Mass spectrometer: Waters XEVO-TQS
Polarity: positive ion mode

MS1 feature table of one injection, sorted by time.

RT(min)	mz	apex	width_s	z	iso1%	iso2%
4.71	161.282	3.3e6	175	-	-	-
4.71	160.577	3.0e6	10	-	-	-
4.71	129.263	2.5e6	12	-	-	-
4.71	266.875	2.3e6	18	-	-	-
4.71	149.243	2.3e6	43	-	-	-
4.71	223.268	2.1e6	18	-	-	-
4.71	233.386	2.1e6	16	-	-	-
4.71	193.620	1.9e6	16	-	-	-
4.74	220.707	3.0e6	77	-	-	-
4.74	113.701	2.8e6	18	-	-	-
4.74	138.933	2.3e6	16	-	-	-
4.74	148.538	2.0e6	12	-	-	-
4.78	453.196	2.3e6	29	-	-	-
4.78	181.582	2.2e6	20	-	-	-
4.78	165.829	2.2e6	14	-	-	-
4.78	237.996	2.1e6	16	-	-	-
4.81	217.313	4.0e6	110	-	-	-
4.81	87.636	3.3e6	37	-	-	-
4.81	118.248	3.2e6	165	-	-	-
4.81	283.331	2.4e6	18	-	-	-
4.81	148.987	2.3e6	10	-	-	-
4.81	236.587	2.1e6	20	-	-	-
4.81	251.827	2.1e6	12	-	-	-
4.84	73.547	4.6e6	49	-	-	-
4.84	117.671	3.7e6	53	-	-	-
4.84	149.627	3.3e6	37	-	-	-
4.84	220.835	3.2e6	22	-	-	-
4.84	280.450	3.0e6	71	-	-	-
4.88	280.065	5.4e6	112	-	-	-
4.88	128.686	3.7e6	216	-	-	-
4.88	178.508	3.5e6	69	-	-	-
4.88	238.124	2.8e6	29	-	-	-
4.88	237.932	2.5e6	16	-	-	-
4.88	358.502	2.4e6	14	-	-	-
4.88	134.322	2.3e6	20	-	-	-
4.91	113.829	2.7e6	12	-	-	-
4.91	236.844	2.6e6	14	-	-	-
4.91	166.213	2.3e6	18	-	-	-
4.95	234.218	4.0e6	53	-	-	-
4.95	56.191	3.3e6	37	-	-	-
4.98	222.308	4.9e6	94	-	-	-
4.98	68.808	4.7e6	145	-	-	-
4.98	171.464	3.8e6	61	-	-	-
4.98	236.780	3.7e6	20	-	-	-
4.98	234.282	3.0e6	14	-	-	-
4.98	179.917	2.9e6	12	-	-	-
4.98	170.631	2.9e6	29	-	-	-
4.98	221.091	2.8e6	22	-	-	-
4.98	101.021	2.6e6	27	-	-	-
4.98	222.820	2.5e6	20	-	-	-
5.01	178.188	1.1e7	110	-	-	-
5.01	128.878	4.5e6	65	-	-	-
5.01	134.130	4.2e6	49	-	-	-
5.01	100.445	3.7e6	77	-	-	-
5.01	235.115	3.1e6	24	-	-	-
5.01	238.060	2.6e6	31	-	-	-
5.01	337.244	2.5e6	14	-	-	-
5.01	228.135	2.2e6	12	-	-	-
5.05	216.929	4.2e6	77	-	-	-
5.05	182.478	3.8e6	33	-	-	-
5.05	147.450	3.3e6	35	-	-	-
5.05	222.500	2.8e6	49	-	-	-
5.05	238.188	2.5e6	12	-	-	-
5.08	464.016	8.7e6	12	-	-	-
5.08	464.209	8.1e6	14	-	-	-
5.08	464.337	8.1e6	12	-	-	-
5.08	464.273	7.8e6	12	-	-	-
5.08	463.952	7.1e6	10	-	-	-
5.08	464.465	6.8e6	16	-	-	-
5.08	464.401	6.7e6	12	-	-	-
5.08	464.080	6.7e6	12	-	-	-
5.08	464.145	6.5e6	16	-	-	-
5.08	69.064	5.1e6	114	-	-	-
5.08	337.372	3.6e6	12	-	-	-
5.08	195.285	3.4e6	20	-	-	-
5.08	237.228	3.3e6	29	-	-	-
5.08	88.213	3.0e6	16	-	-	-
5.08	221.219	2.6e6	37	-	-	-
5.11	236.267	1.7e7	20	-	-	-
5.11	236.075	1.7e7	37	-	-	-
5.11	236.203	1.5e7	39	-	-	-
5.11	235.947	1.3e7	75	-	-	-
5.11	235.819	1.3e7	86	-	-	-
5.11	235.755	1.2e7	77	-	-	-
5.11	235.627	9.4e6	77	-	-	-
5.11	236.523	5.9e6	35	-	-	-
5.11	238.893	4.0e6	27	-	-	-
5.11	145.785	4.0e6	45	-	-	-
5.11	56.063	3.8e6	37	-	-	-
5.11	199.063	3.6e6	29	-	-	-
5.11	68.551	3.5e6	118	-	-	-
5.11	238.829	3.3e6	67	-	-	-
5.11	239.085	3.3e6	35	-	-	-
5.11	55.679	3.2e6	12	-	-	-
5.11	88.277	3.0e6	20	-	-	-
5.11	237.740	2.7e6	16	-	-	-
5.11	99.484	2.7e6	35	-	-	-
5.11	129.263	2.4e6	16	-	-	-
5.15	508.321	1.6e7	12	-	-	-
5.15	508.193	1.3e7	12	-	-	-
5.15	508.257	1.3e7	12	-	-	-
5.15	236.331	1.3e7	33	-	-	-
5.15	236.395	9.5e6	33	-	-	-
5.15	509.025	9.0e6	14	-	-	-
5.15	508.897	7.4e6	12	-	-	-
5.15	509.217	7.1e6	12	-	-	-
5.15	509.089	7.1e6	12	-	-	-
5.15	509.601	5.3e6	12	-	-	-
5.15	239.021	3.4e6	51	-	-	-
5.15	336.988	3.3e6	20	-	-	-
5.15	237.420	3.1e6	12	-	-	-
5.15	237.804	3.1e6	27	-	-	-
5.18	221.860	4.7e6	137	-	-	-
5.18	195.157	4.3e6	14	-	-	-
5.18	222.372	4.2e6	137	-	-	-
5.18	145.849	4.0e6	20	-	-	-
5.18	237.100	3.8e6	39	-	-	-
5.18	146.361	3.7e6	45	-	-	-
5.18	113.957	3.4e6	12	-	-	-
5.18	146.105	3.1e6	43	-	-	-
5.18	295.369	3.0e6	10	-	-	-
5.22	552.304	2.0e7	6	-	-	-
5.22	552.112	2.0e7	6	-	-	-
5.22	552.176	1.9e7	6	-	-	-
5.22	552.240	1.9e7	8	-	-	-
5.22	552.432	1.9e7	8	-	-	-
5.22	552.496	1.8e7	6	-	-	-
5.22	552.048	1.8e7	8	-	-	-
5.22	236.011	1.7e7	33	-	-	-
5.22	552.368	1.7e7	8	-	-	-
5.22	236.139	1.5e7	43	-	-	-
5.22	552.560	1.5e7	14	-	-	-
5.22	551.920	1.4e7	8	-	-	-
5.22	552.624	1.4e7	8	-	-	-
5.22	235.691	1.2e7	75	-	-	-
5.22	553.072	1.0e7	12	-	-	-
5.22	552.945	1.0e7	12	-	-	-
5.22	552.688	1.0e7	12	-	-	-
5.22	553.329	1.0e7	12	-	-	-
5.22	552.752	9.6e6	12	-	-	-
5.22	553.265	9.2e6	14	-	-	-
5.22	553.137	9.2e6	12	-	-	-
5.22	552.880	8.6e6	12	-	-	-
5.22	553.457	8.4e6	12	-	-	-
5.22	236.459	7.7e6	29	-	-	-
5.22	553.201	7.2e6	12	-	-	-
5.22	552.816	7.2e6	14	-	-	-
5.22	68.936	4.7e6	29	-	-	-
5.22	239.277	4.1e6	45	-	-	-
5.22	217.185	3.8e6	63	-	-	-
5.22	214.048	3.6e6	12	-	-	-
5.22	179.020	3.3e6	59	-	-	-
5.22	118.184	3.3e6	84	-	-	-
5.25	597.247	1.9e7	12	-	-	-
5.25	68.744	5.0e6	86	-	-	-
5.25	194.837	4.6e6	16	-	-	-
5.25	194.965	4.0e6	47	-	-	-
5.25	163.203	3.2e6	12	-	-	-
5.28	177.996	1.2e7	80	-	-	-
5.28	178.316	9.0e6	116	-	-	-
5.28	194.389	6.1e6	45	-	-	-
5.28	239.341	4.4e6	33	-	-	-
5.28	55.871	4.1e6	33	-	-	-
5.28	177.547	3.6e6	8	-	-	-
5.28	252.019	3.4e6	8	-	-	-
5.32	235.883	1.4e7	53	-	-	-
5.32	178.380	8.6e6	112	-	-	-
5.32	180.301	5.5e6	29	-	-	-
5.32	128.814	5.3e6	90	-	-	-
5.32	180.045	5.2e6	29	-	-	-
5.32	216.865	3.5e6	53	-	-	-
5.35	684.187	4.2e7	6	-	-	-
5.35	684.251	4.2e7	6	-	-	-
5.35	684.123	4.1e7	6	-	-	-
5.35	684.315	3.9e7	6	-	-	-
5.35	684.443	3.7e7	6	-	-	-
5.35	684.635	3.2e7	6	-	-	-
5.35	117.736	3.9e6	18	-	-	-
5.42	147.258	1.7e7	88	-	-	-
5.42	253.044	6.6e6	10	-	-	-
5.42	253.172	5.9e6	22	-	-	-
5.42	252.916	5.1e6	35	-	-	-
5.42	252.852	5.1e6	24	-	-	-
5.42	150.011	5.1e6	84	-	-	-
5.42	68.616	4.6e6	96	-	-	-
5.42	150.331	3.7e6	96	-	-	-
5.42	252.147	3.4e6	39	-	-	-
5.45	146.489	1.9e7	94	-	-	-
5.45	148.794	1.7e7	10	-	-	-
5.45	148.859	1.6e7	10	-	-	-
5.45	149.179	1.5e7	10	-	-	-
5.45	148.923	1.4e7	10	-	-	-
5.45	148.730	1.2e7	10	-	-	-
5.45	293.320	1.1e7	16	-	-	-
5.45	148.602	1.1e7	10	-	-	-
5.45	293.192	1.1e7	20	-	-	-
5.45	293.128	1.1e7	14	-	-	-
5.45	292.808	1.0e7	20	-	-	-
5.45	292.936	9.0e6	18	-	-	-
5.45	148.474	8.5e6	12	-	-	-
